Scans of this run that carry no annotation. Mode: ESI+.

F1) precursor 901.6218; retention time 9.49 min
433.299; 100,
434.302; 38,
435.299; 15,
436.300; 4

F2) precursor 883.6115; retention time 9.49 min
115.077; 5,
117.092; 5,
129.112; 3,
175.133; 4,
184.075; 6,
233.176; 4,
307.212; 4,
433.299; 100,
434.301; 32,
435.301; 15,
436.293; 3,
475.395; 3,
491.291; 3,
493.269; 3,
495.278; 5,
509.294; 8,
510.304; 3,
561.362; 5,
577.399; 12,
578.398; 8,
579.379; 12,
580.380; 4,
635.389; 4,
705.457; 7,
721.486; 3,
880.570; 5

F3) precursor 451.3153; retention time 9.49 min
164.987; 47,
165.987; 8,
179.002; 100,
180.002; 19,
180.983; 31,
181.980; 8,
194.997; 54,
195.996; 12,
197.011; 31,
198.012; 8,
198.992; 13,
210.993; 21,
213.008; 19,
214.010; 5,
214.991; 12,
229.003; 17,
230.002; 5,
249.081; 16,
250.087; 4,
263.096; 7,
265.076; 7,
267.090; 15,
281.102; 8,
283.084; 4,
326.344; 5,
433.300; 26,
434.302; 7,
435.305; 5

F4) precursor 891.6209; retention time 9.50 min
81.032; 12,
87.044; 10,
101.059; 11,
115.076; 32,
117.093; 48,
137.109; 7,
157.123; 10,
175.134; 20,
184.076; 27,
185.113; 10,
186.127; 29,
215.149; 14,
233.175; 15,
313.197; 7,
435.304; 9,
441.299; 91,
442.304; 19,
473.292; 100,
474.292; 26,
475.301; 28,
475.399; 7,
476.286; 8,
873.656; 8,
887.593; 37,
888.098; 30,
888.603; 43,
889.593; 19,
889.651; 12

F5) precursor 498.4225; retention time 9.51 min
109.103; 3,
118.999; 5,
121.014; 100,
122.014; 13,
123.011; 14,
137.010; 76,
138.010; 11,
139.006; 6,
153.004; 33,
154.006; 5,
155.019; 11,
171.015; 17,
205.110; 14,
206.112; 4,
221.103; 4,
223.119; 10,
239.114; 6,
254.250; 13,
373.297; 5,
391.310; 9,
475.399; 6

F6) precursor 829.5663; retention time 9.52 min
87.045; 18,
101.061; 12,
115.077; 17,
117.093; 39,
118.095; 8,
133.087; 10,
173.121; 8,
175.134; 28,
177.112; 8,
184.074; 100,
185.118; 7,
186.124; 13,
207.126; 7,
214.140; 7,
215.147; 19,
233.178; 21,
243.161; 15,
244.168; 7,
264.184; 9,
503.322; 7,
533.383; 22,
814.559; 27,
815.556; 10,
825.618; 10,
826.605; 16,
827.611; 16,
827.669; 17,
829.560; 70

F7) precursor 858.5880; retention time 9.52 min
81.031; 15,
87.043; 14,
99.082; 16,
101.060; 17,
117.092; 42,
175.134; 44,
184.074; 23,
186.126; 23,
215.148; 13,
233.176; 57,
236.147; 14,
291.215; 14,
302.208; 16,
433.300; 21,
441.292; 14,
531.404; 40,
607.411; 13,
699.592; 25,
854.557; 14,
854.702; 19,
855.215; 32,
855.544; 14,
855.640; 22,
855.707; 27,
856.106; 12,
856.205; 26,
856.599; 17,
858.578; 100

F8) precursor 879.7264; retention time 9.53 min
87.045; 4,
101.062; 4,
117.092; 6,
175.133; 4,
184.076; 3,
205.110; 4,
223.118; 5,
387.314; 12,
388.313; 5,
391.310; 5,
405.324; 27,
406.325; 10,
407.324; 3,
433.299; 6,
457.391; 30,
458.392; 11,
459.395; 4,
475.400; 100,
476.403; 35,
477.399; 10,
531.409; 10,
532.409; 6,
533.408; 3,
699.597; 6,
700.602; 3,
769.673; 6,
770.674; 4

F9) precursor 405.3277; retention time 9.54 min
118.999; 19,
133.014; 8,
135.031; 100,
136.030; 20,
137.012; 15,
151.026; 62,
152.025; 15,
153.004; 5,
153.025; 8,
169.036; 24,
170.038; 8,
171.017; 5,
172.014; 3,
347.186; 3,
368.389; 4,
402.357; 3

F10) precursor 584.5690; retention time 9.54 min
81.070; 8,
83.086; 11,
95.086; 9,
109.100; 9,
137.011; 13,
141.128; 8,
151.150; 7,
266.286; 10,
280.300; 100,
281.302; 13,
283.261; 8,
284.294; 13,
298.313; 100,
299.318; 39,
316.315; 7,
317.210; 7,
319.227; 9,
513.420; 8,
565.449; 10,
566.549; 21,
567.451; 7,
569.451; 7,
581.408; 16,
581.451; 15,
582.409; 22,
582.456; 11,
582.497; 8,
584.564; 36

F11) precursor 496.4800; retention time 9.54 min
121.015; 100,
122.015; 10,
137.009; 65,
138.010; 7,
139.004; 6,
149.135; 3,
153.005; 34,
154.004; 4,
155.019; 8,
171.014; 16,
205.108; 13,
221.104; 8,
223.118; 10,
237.223; 5,
239.113; 7,
254.249; 17,
373.298; 5,
391.307; 12,
475.400; 6

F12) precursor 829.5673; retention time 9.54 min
87.046; 9,
99.081; 9,
101.061; 18,
115.076; 17,
117.092; 28,
159.139; 7,
175.135; 23,
184.074; 98,
185.115; 12,
186.124; 11,
214.139; 13,
215.145; 8,
233.175; 7,
244.169; 11,
258.166; 7,
273.190; 8,
505.344; 7,
533.386; 10,
814.557; 15,
825.577; 7,
825.631; 8,
826.598; 16,
826.686; 8,
827.072; 8,
827.495; 8,
827.625; 31,
827.677; 33,
829.557; 100

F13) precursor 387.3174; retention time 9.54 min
118.999; 37,
123.042; 4,
133.014; 13,
135.030; 100,
136.031; 7,
137.010; 28,
138.008; 6,
149.050; 4,
150.046; 3,
151.025; 68,
152.027; 5,
153.006; 19,
153.044; 6,
155.019; 5,
169.036; 19,
170.035; 4,
171.012; 6,
207.032; 4,
207.069; 3,
208.035; 3,
326.342; 17,
327.342; 7

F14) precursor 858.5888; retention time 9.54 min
101.061; 48,
115.076; 42,
117.092; 100,
175.134; 64,
178.110; 19,
184.076; 55,
186.124; 38,
200.122; 18,
215.147; 28,
233.177; 26,
244.169; 65,
273.187; 33,
291.218; 34,
331.227; 25,
433.298; 24,
441.296; 16,
531.411; 45,
533.406; 18,
699.588; 19,
700.590; 19,
770.676; 16,
775.583; 21,
843.698; 32,
855.210; 36,
855.529; 16,
855.633; 37,
856.196; 29,
856.563; 27

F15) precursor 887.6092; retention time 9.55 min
81.030; 14,
101.061; 17,
101.095; 9,
115.075; 18,
117.092; 36,
157.122; 12,
175.134; 50,
177.117; 16,
184.073; 12,
185.116; 19,
186.126; 23,
215.148; 27,
233.175; 31,
272.180; 12,
273.186; 14,
302.204; 10,
429.092; 17,
433.298; 42,
435.302; 16,
473.285; 14,
475.402; 13,
577.415; 11,
578.388; 10,
579.389; 14,
885.593; 12,
885.644; 28,
886.102; 10,
887.598; 100

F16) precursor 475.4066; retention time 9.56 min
118.999; 7,
121.014; 100,
122.015; 14,
123.011; 8,
137.009; 62,
138.010; 7,
139.006; 7,
153.005; 31,
154.005; 3,
155.019; 9,
164.987; 6,
171.015; 17,
173.011; 3,
179.003; 20,
180.988; 4,
194.997; 11,
197.012; 3,
205.108; 10,
210.992; 3,
213.008; 3,
221.105; 4,
223.119; 6,
249.082; 6,
267.091; 4,
391.305; 5,
433.300; 7,
458.346; 5,
475.400; 4

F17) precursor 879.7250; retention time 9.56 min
101.060; 4,
115.076; 5,
117.092; 8,
175.135; 7,
205.107; 4,
223.120; 4,
239.117; 4,
387.314; 10,
391.311; 7,
392.310; 4,
405.323; 33,
406.327; 14,
407.323; 4,
433.300; 3,
457.391; 36,
458.392; 14,
459.389; 6,
475.400; 100,
476.402; 37,
477.401; 14,
478.404; 4,
531.408; 14,
532.411; 5,
533.411; 4,
699.593; 5,
769.683; 3,
770.671; 7,
877.598; 3

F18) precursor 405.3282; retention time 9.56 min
118.907; 5,
118.999; 27,
133.013; 12,
133.050; 5,
135.031; 100,
136.027; 10,
137.009; 14,
137.028; 10,
151.026; 62,
153.013; 7,
169.037; 43,
170.039; 12,
171.017; 9,
172.017; 5,
184.076; 6,
194.060; 5,
253.212; 7,
368.387; 8,
402.412; 5,
403.408; 9

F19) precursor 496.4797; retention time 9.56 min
118.999; 5,
121.015; 100,
122.014; 10,
137.009; 57,
138.010; 5,
139.005; 6,
153.005; 31,
154.003; 3,
155.021; 9,
171.014; 22,
205.109; 12,
221.103; 5,
223.120; 6,
239.115; 4,
254.248; 13,
391.305; 6,
475.400; 5

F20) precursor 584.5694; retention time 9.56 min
83.086; 8,
95.086; 8,
109.100; 12,
155.020; 9,
266.284; 10,
280.303; 94,
281.303; 19,
284.295; 14,
295.160; 8,
298.312; 100,
299.314; 35,
303.191; 7,
316.319; 10,
340.322; 10,
425.200; 9,
461.330; 9,
548.545; 6,
558.019; 15,
565.441; 8,
566.458; 9,
566.549; 16,
567.548; 8,
571.331; 7,
581.412; 11,
581.456; 15,
582.404; 13,
582.484; 10,
584.561; 27

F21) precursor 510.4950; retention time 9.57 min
83.085; 12,
95.086; 10,
107.086; 11,
109.102; 7,
111.119; 8,
121.016; 15,
121.102; 15,
123.117; 9,
125.097; 11,
135.119; 13,
137.008; 13,
139.112; 12,
151.149; 10,
153.004; 14,
163.147; 13,
179.003; 7,
181.046; 8,
181.160; 9,
193.083; 12,
233.228; 26,
234.230; 8,
251.241; 36,
268.265; 100,
269.269; 27,
286.271; 12,
507.433; 9,
508.546; 21,
508.582; 27

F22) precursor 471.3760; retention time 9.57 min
118.999; 17,
121.014; 100,
122.016; 4,
122.994; 5,
134.994; 8,
137.009; 85,
139.008; 7,
153.005; 50,
155.000; 7,
155.020; 17,
164.987; 13,
171.014; 29,
179.003; 33,
180.981; 9,
194.997; 18,
196.978; 5,
197.013; 6,
203.032; 6,
205.109; 9,
213.009; 11,
221.105; 5,
223.118; 12,
249.082; 9,
267.090; 4,
281.108; 5,
391.310; 4,
433.299; 16,
443.340; 4

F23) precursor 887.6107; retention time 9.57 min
99.081; 18,
101.062; 24,
115.076; 28,
117.091; 94,
133.087; 25,
156.095; 25,
157.127; 21,
175.136; 100,
184.076; 24,
185.117; 19,
186.124; 43,
215.146; 27,
217.146; 17,
233.176; 64,
234.179; 20,
236.153; 21,
243.160; 39,
244.167; 24,
255.158; 24,
272.182; 20,
434.308; 21,
883.576; 18,
884.597; 45,
885.119; 17,
885.222; 19,
885.598; 21,
885.633; 32,
885.681; 27

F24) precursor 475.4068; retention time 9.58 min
118.999; 6,
121.015; 100,
122.015; 13,
123.010; 5,
137.009; 73,
138.010; 8,
139.007; 5,
153.005; 33,
155.020; 13,
164.987; 6,
171.016; 20,
173.011; 3,
179.003; 12,
180.988; 4,
194.998; 9,
197.013; 4,
205.109; 8,
223.119; 5,
373.298; 3,
433.298; 5,
458.344; 3

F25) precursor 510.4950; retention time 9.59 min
83.086; 15,
95.086; 15,
97.102; 16,
109.102; 22,
111.044; 5,
111.083; 7,
111.119; 7,
121.013; 6,
121.102; 7,
123.118; 6,
128.107; 8,
135.118; 8,
137.008; 15,
137.134; 9,
153.004; 8,
156.139; 10,
179.179; 6,
203.031; 8,
209.191; 9,
233.228; 17,
237.226; 9,
251.236; 12,
255.246; 9,
268.265; 100,
269.269; 19,
287.280; 6,
389.285; 6,
508.580; 14

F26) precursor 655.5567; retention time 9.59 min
137.010; 84,
138.008; 20,
145.064; 18,
153.004; 63,
155.000; 17,
171.015; 60,
179.003; 24,
323.242; 18,
325.251; 26,
326.275; 15,
326.344; 39,
327.343; 21,
389.289; 48,
390.294; 15,
391.305; 21,
407.192; 20,
407.301; 100,
408.306; 30,
620.534; 16,
635.525; 54,
636.534; 30,
637.539; 81,
638.538; 38,
639.540; 22,
652.477; 26,
652.525; 14,
653.462; 44,
653.533; 37

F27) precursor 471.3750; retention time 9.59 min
118.999; 13,
121.014; 99,
134.994; 4,
137.009; 100,
138.009; 5,
139.002; 3,
153.005; 46,
154.006; 3,
154.999; 5,
155.019; 9,
164.988; 6,
171.016; 29,
179.002; 14,
180.980; 4,
194.997; 7,
205.107; 9,
213.009; 6,
221.104; 7,
223.120; 8,
229.002; 4,
249.081; 8,
391.306; 7,
433.299; 10,
471.375; 11

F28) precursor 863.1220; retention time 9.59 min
89.060; 16,
99.085; 17,
101.060; 18,
101.097; 14,
115.076; 34,
117.092; 100,
156.097; 14,
175.133; 76,
184.073; 19,
185.116; 21,
186.127; 36,
214.136; 18,
215.144; 20,
233.175; 57,
244.167; 19,
255.159; 13,
272.181; 16,
273.192; 23,
291.216; 28,
302.207; 20,
531.411; 30,
532.414; 16,
859.079; 63,
859.588; 45,
860.084; 19,
860.583; 25,
861.534; 15,
861.608; 27

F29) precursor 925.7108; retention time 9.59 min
117.092; 8,
175.135; 6,
233.175; 7,
371.110; 3,
433.299; 100,
434.302; 37,
435.301; 13,
436.301; 4,
445.124; 4,
447.368; 9,
455.316; 4,
475.400; 10,
601.487; 6,
677.484; 4,
769.679; 5,
845.671; 6,
922.611; 4,
923.610; 10,
924.108; 7

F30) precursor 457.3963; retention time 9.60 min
104.983; 4,
118.999; 10,
121.014; 100,
122.015; 17,
122.992; 4,
123.011; 6,
137.010; 65,
138.009; 6,
139.006; 4,
153.004; 26,
154.005; 4,
155.020; 7,
171.015; 19,
205.108; 5

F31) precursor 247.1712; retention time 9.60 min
68.964; 3,
107.062; 6,
124.088; 100,
125.091; 11,
148.088; 12,
165.113; 8

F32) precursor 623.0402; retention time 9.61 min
121.015; 4,
184.075; 6,
236.238; 4,
262.253; 6,
264.270; 12,
291.943; 4,
331.956; 4,
333.951; 6,
351.963; 4,
393.970; 10,
413.979; 7,
415.977; 9,
455.986; 9,
475.993; 8,
477.990; 24,
478.989; 4,
540.007; 69,
541.007; 8,
558.015; 15,
623.031; 100

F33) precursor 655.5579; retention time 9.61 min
95.087; 28,
109.104; 18,
111.119; 17,
117.094; 23,
121.014; 19,
123.118; 15,
137.009; 75,
137.133; 16,
145.061; 18,
153.005; 85,
155.003; 23,
171.013; 46,
172.016; 14,
323.237; 22,
325.258; 29,
389.290; 49,
390.293; 24,
407.300; 93,
408.304; 33,
413.303; 24,
635.530; 34,
636.535; 21,
637.542; 100,
638.543; 47,
639.538; 19,
652.508; 23,
653.358; 17,
653.495; 40

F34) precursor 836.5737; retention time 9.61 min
101.061; 14,
108.087; 13,
115.076; 22,
117.091; 31,
133.087; 8,
175.134; 34,
177.118; 9,
184.075; 32,
186.122; 6,
207.130; 10,
233.174; 28,
234.182; 8,
235.791; 7,
273.184; 15,
291.215; 11,
302.206; 12,
360.329; 14,
407.303; 10,
497.381; 17,
654.558; 6,
814.551; 10,
815.557; 17,
832.551; 11,
833.476; 9,
833.573; 56,
834.576; 27,
834.627; 24,
836.563; 100

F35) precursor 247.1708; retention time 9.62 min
83.061; 10,
107.062; 14,
124.088; 100,
125.091; 12,
148.087; 22

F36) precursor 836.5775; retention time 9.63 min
81.032; 22,
87.045; 36,
101.060; 69,
115.078; 35,
117.091; 100,
137.108; 20,
175.133; 64,
176.137; 24,
184.074; 70,
186.127; 28,
204.156; 31,
217.141; 20,
233.176; 88,
265.170; 28,
272.181; 30,
360.222; 20,
360.324; 42,
361.331; 22,
497.384; 53,
814.560; 28,
815.562; 21,
832.564; 33,
833.574; 87,
833.635; 34,
833.680; 48,
834.483; 24,
834.581; 82,
834.663; 32

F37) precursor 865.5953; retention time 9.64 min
81.032; 12,
87.046; 14,
101.061; 19,
101.097; 18,
115.075; 25,
117.091; 74,
157.107; 11,
157.123; 17,
175.134; 68,
177.117; 13,
184.075; 12,
185.117; 19,
186.125; 73,
214.137; 15,
215.146; 23,
221.121; 13,
233.176; 55,
234.181; 12,
243.160; 16,
244.168; 35,
291.216; 11,
330.723; 11,
349.259; 11,
861.593; 15,
862.612; 13,
863.102; 19,
863.570; 28,
865.585; 100

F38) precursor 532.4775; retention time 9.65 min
109.101; 3,
121.013; 11,
137.008; 7,
137.057; 3,
138.011; 2,
153.006; 3,
171.015; 2,
173.009; 2,
179.004; 9,
180.002; 2,
192.984; 2,
194.999; 7,
197.016; 3,
205.109; 2,
210.991; 4,
211.993; 2,
212.028; 2,
213.007; 5,
229.002; 5,
290.246; 2,
303.235; 2,
392.323; 2,
458.388; 2,
475.390; 3,
529.419; 5,
529.460; 7,
530.425; 8,
532.472; 100

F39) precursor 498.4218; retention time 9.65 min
118.999; 8,
121.014; 100,
122.015; 12,
123.012; 6,
137.009; 50,
138.010; 7,
139.008; 4,
153.005; 28,
155.019; 8,
171.016; 15,
172.016; 4,
205.108; 8,
223.119; 6,
237.226; 4,
239.113; 3,
254.248; 10,
391.307; 6

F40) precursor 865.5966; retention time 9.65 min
81.035; 19,
101.058; 28,
115.076; 78,
117.092; 100,
133.085; 19,
157.126; 23,
159.140; 26,
175.133; 89,
184.075; 19,
185.114; 19,
186.125; 78,
204.154; 31,
214.138; 30,
215.148; 47,
233.172; 38,
244.165; 27,
273.192; 19,
291.217; 25,
302.208; 19,
331.224; 15,
359.239; 18,
445.283; 20,
497.384; 22,
861.608; 46,
862.471; 17,
862.629; 30,
863.629; 44,
863.689; 23

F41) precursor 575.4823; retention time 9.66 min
69.070; 6,
73.048; 5,
95.084; 6,
97.051; 5,
109.061; 6,
147.064; 5,
153.004; 7,
179.005; 7,
197.189; 6,
239.009; 7,
248.990; 6,
253.194; 8,
263.162; 6,
265.215; 8,
295.267; 8,
306.256; 8,
307.192; 8,
319.228; 6,
333.256; 9,
334.251; 6,
341.110; 10,
394.313; 7,
517.442; 6,
572.467; 17,
572.496; 17,
573.449; 64,
573.555; 9,
575.475; 100

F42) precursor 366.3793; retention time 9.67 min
67.056; 42,
69.070; 60,
71.085; 21,
74.061; 35,
81.071; 52,
83.086; 100,
85.102; 29,
86.061; 24,
88.077; 33,
93.071; 50,
95.087; 56,
97.101; 71,
100.076; 24,
100.112; 21,
102.093; 43,
107.087; 21,
109.102; 53,
111.082; 28,
114.093; 62,
121.103; 83,
125.096; 29,
128.108; 37,
135.119; 40,
149.132; 57,
163.146; 25,
179.005; 28,
194.993; 27,
195.101; 26

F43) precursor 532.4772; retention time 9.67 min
95.087; 3,
121.015; 11,
122.012; 3,
137.011; 9,
155.020; 5,
171.014; 3,
179.002; 14,
180.000; 3,
180.982; 2,
192.979; 3,
193.016; 6,
194.998; 7,
197.011; 4,
210.990; 4,
211.023; 3,
229.003; 3,
239.116; 3,
265.181; 4,
290.248; 3,
303.236; 2,
391.311; 3,
475.399; 4,
529.459; 8,
529.539; 3,
530.426; 6,
530.458; 7,
530.535; 3,
532.470; 100

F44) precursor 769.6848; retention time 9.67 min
81.032; 7,
101.061; 6,
115.076; 17,
117.090; 21,
133.086; 10,
157.126; 6,
159.066; 6,
175.135; 17,
179.002; 15,
184.075; 73,
185.075; 5,
186.128; 9,
195.001; 7,
213.007; 11,
217.108; 5,
229.002; 6,
233.175; 14,
255.158; 11,
281.106; 8,
435.272; 6,
449.295; 8,
766.493; 6,
767.135; 100,
767.523; 8,
767.566; 16,
767.605; 14,
767.653; 7,
768.136; 80

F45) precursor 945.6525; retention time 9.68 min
457.391; 28,
458.393; 8,
475.401; 100,
476.403; 26,
601.485; 19,
602.491; 6,
769.673; 17,
770.676; 7,
913.771; 8,
914.771; 3

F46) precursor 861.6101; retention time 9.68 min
81.031; 7,
101.061; 10,
115.076; 9,
117.090; 20,
137.108; 9,
175.134; 24,
184.077; 6,
185.117; 18,
186.125; 16,
203.130; 6,
214.139; 10,
233.178; 18,
244.168; 10,
273.186; 8,
291.216; 7,
301.200; 8,
857.569; 20,
857.664; 7,
858.078; 24,
858.194; 8,
858.578; 100,
858.659; 8,
858.707; 7,
859.078; 72,
859.217; 6,
859.587; 51,
860.076; 12,
861.608; 13

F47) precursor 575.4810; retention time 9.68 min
95.086; 4,
124.088; 4,
139.113; 4,
179.106; 4,
194.998; 10,
213.011; 4,
239.010; 6,
249.139; 4,
251.092; 5,
253.213; 4,
255.125; 4,
257.008; 4,
270.968; 4,
277.151; 4,
291.232; 5,
295.261; 11,
304.235; 4,
323.104; 6,
333.254; 19,
347.269; 5,
393.236; 5,
515.455; 6,
517.416; 4,
572.447; 16,
572.513; 17,
572.579; 9,
573.446; 45,
575.479; 100

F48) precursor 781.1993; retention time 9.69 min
87.044; 8,
101.063; 9,
108.086; 12,
115.076; 9,
117.089; 8,
133.086; 9,
147.074; 8,
166.094; 7,
175.133; 16,
177.114; 7,
184.074; 100,
186.123; 13,
223.067; 10,
281.051; 11,
282.052; 9,
355.069; 44,
356.071; 19,
357.072; 13,
360.028; 7,
371.102; 18,
373.101; 7,
429.090; 15,
430.092; 9,
475.404; 10,
723.500; 8,
777.563; 13,
778.563; 16,
779.560; 18

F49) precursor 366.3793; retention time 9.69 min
69.071; 78,
74.060; 25,
79.055; 22,
81.070; 47,
83.086; 77,
86.061; 24,
88.077; 53,
93.071; 55,
95.088; 38,
97.066; 52,
97.102; 100,
100.077; 53,
102.093; 40,
107.086; 50,
109.104; 48,
111.083; 37,
111.117; 40,
114.092; 70,
116.108; 24,
121.104; 48,
125.097; 37,
128.105; 21,
130.125; 15,
135.117; 48,
139.113; 24,
186.188; 18,
200.198; 16,
284.301; 23

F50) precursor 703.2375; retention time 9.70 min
73.047; 10,
117.091; 8,
143.126; 7,
184.074; 100,
223.065; 21,
225.052; 7,
287.010; 7,
293.143; 27,
294.147; 12,
295.141; 13,
355.070; 21,
356.073; 21,
357.067; 35,
358.070; 6,
359.032; 6,
371.100; 6,
372.102; 6,
373.098; 14,
425.149; 8,
426.147; 8,
427.148; 15,
431.082; 7,
699.549; 10,
700.487; 8,
700.589; 7,
701.410; 7,
701.496; 8,
701.548; 7

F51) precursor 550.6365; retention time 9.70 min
83.088; 2,
107.086; 2,
111.006; 1,
113.096; 1,
123.082; 1,
135.119; 1,
161.135; 1,
192.980; 1,
193.017; 3,
194.017; 1,
211.029; 3,
219.210; 1,
227.024; 2,
229.019; 1,
237.112; 1,
237.221; 3,
266.249; 3,
266.286; 1,
294.237; 1,
298.345; 1,
312.256; 1,
537.409; 1,
547.432; 1,
547.485; 1,
548.461; 1,
548.510; 1,
548.605; 1,
550.629; 100

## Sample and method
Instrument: maXis
Study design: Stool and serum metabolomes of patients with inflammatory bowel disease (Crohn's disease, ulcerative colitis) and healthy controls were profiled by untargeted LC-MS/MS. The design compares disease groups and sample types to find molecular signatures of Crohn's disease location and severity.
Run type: blank
Title: IBD 200 Human Fecal and Serum Samples 020520
